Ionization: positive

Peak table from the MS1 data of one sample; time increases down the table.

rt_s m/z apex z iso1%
883 632.612 2.9e1 - -
883 142.989 2.9e1 - -
883 484.478 2.0e1 - -
883 558.491 1.5e1 - -
883 270.096 1.1e1 - -
883 504.452 2.9e1 - -
883 576.541 2.8e1 - -
883 456.447 1.8e1 - -
883 502.435 1.7e1 - -
883 567.574 1.6e1 - -
883 541.543 1.5e1 - -
883 698.650 1.3e1 - -
883 672.642 1.2e1 - -
884 526.527 3.2e1 - -
884 560.517 3.1e1 - -
884 642.613 1.8e1 - -
884 443.328 1.5e1 - -
884 442.435 1.5e1 - -
884 101.504 1.1e1 - -
884 146.980 1.1e1 - -
884 520.489 4.7e1 - -
884 492.456 3.5e1 - -
884 562.526 3.2e1 - -
884 618.591 3.1e1 - -
884 311.256 1.7e1 - -
884 575.534 1.3e1 - -
884 712.668 1.2e1 - -
884 114.019 1.1e1 - -
885 508.488 4.3e1 - -
885 506.462 4.0e1 - -
885 468.457 3.8e1 - -
885 592.578 3.8e1 - -
885 524.522 2.8e1 - -
885 101.008 1.5e1 - -
885 223.988 6.4e1 - -
885 465.261 5.3e1 - -
885 496.488 3.6e1 - -
885 634.618 3.0e1 - -
885 537.506 1.9e1 - -
885 507.476 1.9e1 - -
885 572.508 1.6e1 - -
885 525.514 1.6e1 - -
885 670.621 1.1e1 - -
886 494.468 4.6e1 1 40
886 498.501 2.9e1 - -
886 636.642 2.9e1 - -
886 452.417 2.2e1 - -
886 535.506 2.1e1 - -
886 628.566 1.9e1 - -
886 620.600 3.4e1 - -
886 101.508 1.7e1 - -
886 137.968 1.2e1 - -
886 668.618 1.1e1 - -
887 580.582 3.9e1 - -
887 648.637 2.3e1 - -
887 100.962 1.5e1 - -
887 692.696 1.3e1 - -
887 539.186 1.1e1 - -
887 540.537 3.6e1 1 42
887 512.520 3.2e1 - -
887 622.631 3.0e1 - -
887 532.486 3.0e1 1 47
887 583.594 1.5e1 - -
888 536.514 4.8e1 - -
888 608.603 3.1e1 - -
888 660.638 2.8e1 - -
888 590.552 2.7e1 - -
888 144.982 2.0e1 - -
888 646.616 2.0e1 - -
888 510.500 4.5e1 - -
888 447.247 4.1e1 - -
888 521.492 2.2e1 - -
888 598.515 1.4e1 - -
889 165.990 2.4e1 - -
889 313.907 1.7e1 - -
889 572.519 1.6e1 - -
889 539.194 1.5e1 - -
889 464.430 1.4e1 - -
889 645.614 1.3e1 - -
889 544.479 2.7e1 - -
889 588.542 2.4e1 - -
889 530.478 2.3e1 - -
889 565.541 2.0e1 - -
889 117.960 1.2e1 - -
889 440.421 1.2e1 - -
890 620.608 4.6e1 - -
890 454.440 2.8e1 - -
890 637.634 2.1e1 - -
890 539.175 1.6e1 - -
890 573.515 1.3e1 - -
890 113.963 1.0e1 - -
890 522.495 5.6e1 - -
890 311.261 1.5e1 - -
891 546.505 3.7e1 - -
891 606.594 3.6e1 - -
891 634.631 3.0e1 - -
891 256.909 1.6e1 - -
891 496.479 5.2e1 - -
891 566.556 4.3e1 - -
891 506.462 4.1e1 - -
891 100.959 1.5e1 - -
891 472.487 1.2e1 - -
891 487.366 1.0e1 - -
892 602.572 3.6e1 - -
892 560.505 3.0e1 - -
892 630.594 2.3e1 - -
892 534.497 5.1e1 - -
892 580.580 4.3e1 - -
892 526.527 3.7e1 - -
892 484.478 2.9e1 - -
892 662.660 2.7e1 - -
892 593.589 2.1e1 - -
892 706.701 1.1e1 - -
892 659.613 1.1e1 - -
893 510.503 5.1e1 - -
893 576.547 3.9e1 - -
893 241.885 1.9e1 - -
893 603.563 1.7e1 - -
893 673.664 1.2e1 - -
893 671.607 1.0e1 - -
894 594.585 4.6e1 - -
894 546.498 4.6e1 - -
894 646.625 3.0e1 1 58
894 137.965 1.9e1 - -
894 479.447 1.4e1 - -
894 675.652 1.2e1 - -
894 498.500 3.4e1 - -
894 495.470 2.6e1 - -
894 688.683 2.3e1 - -
894 628.578 2.3e1 - -
894 569.583 1.8e1 - -
894 561.523 1.7e1 - -
894 450.395 1.6e1 - -
894 631.598 1.3e1 - -
894 665.676 1.3e1 - -
895 520.479 5.8e1 - -
895 558.505 2.5e1 - -
895 464.423 2.1e1 - -
895 702.669 2.0e1 - -
895 530.484 1.8e1 - -
895 714.683 1.4e1 - -
895 178.989 1.1e1 - -
895 186.984 4.7e1 - -
895 590.562 4.6e1 - -
895 564.542 4.3e1 - -
895 478.439 3.3e1 - -
895 554.558 3.3e1 - -
895 648.636 3.2e1 - -
895 138.972 3.0e1 - -
895 466.443 3.0e1 1 33
895 607.600 2.6e1 - -
895 559.492 1.8e1 - -
895 605.570 1.7e1 - -
896 532.483 4.8e1 - -
896 636.639 4.1e1 - -
896 583.577 2.3e1 - -
896 704.695 2.0e1 - -
896 541.560 1.9e1 - -
896 600.541 1.9e1 - -
896 313.266 1.5e1 - -
896 519.471 1.5e1 - -
896 657.625 1.2e1 - -
897 100.012 3.5e1 - -
897 484.493 3.3e1 - -
897 562.532 5.6e1 - -
897 539.538 2.3e1 - -
897 687.662 1.4e1 - -
898 522.500 5.7e1 - -
898 465.261 3.4e1 - -
898 702.683 1.1e1 - -
898 494.464 5.1e1 - -
898 616.583 2.7e1 - -
898 544.488 2.4e1 - -
898 454.435 2.0e1 - -
898 567.558 2.0e1 - -
898 258.908 1.1e1 - -
898 462.415 1.1e1 - -
899 496.486 5.7e1 - -
899 284.908 2.8e1 - -
899 110.019 2.6e1 - -
899 241.884 2.3e1 - -
899 597.607 1.6e1 - -
899 223.985 5.8e1 - -
899 536.516 5.8e1 - -
899 560.515 4.7e1 - -
899 619.596 2.8e1 - -
899 530.473 2.3e1 - -
899 628.566 2.3e1 - -
899 313.901 2.1e1 - -
899 539.178 1.9e1 - -
899 450.403 1.1e1 - -
900 594.593 5.8e1 - -
900 480.451 4.9e1 - -
900 636.629 3.6e1 - -
900 563.542 2.8e1 - -
900 593.579 2.7e1 - -
900 511.497 2.7e1 - -
900 658.636 2.5e1 - -
900 661.656 2.2e1 - -
900 506.471 5.7e1 - -
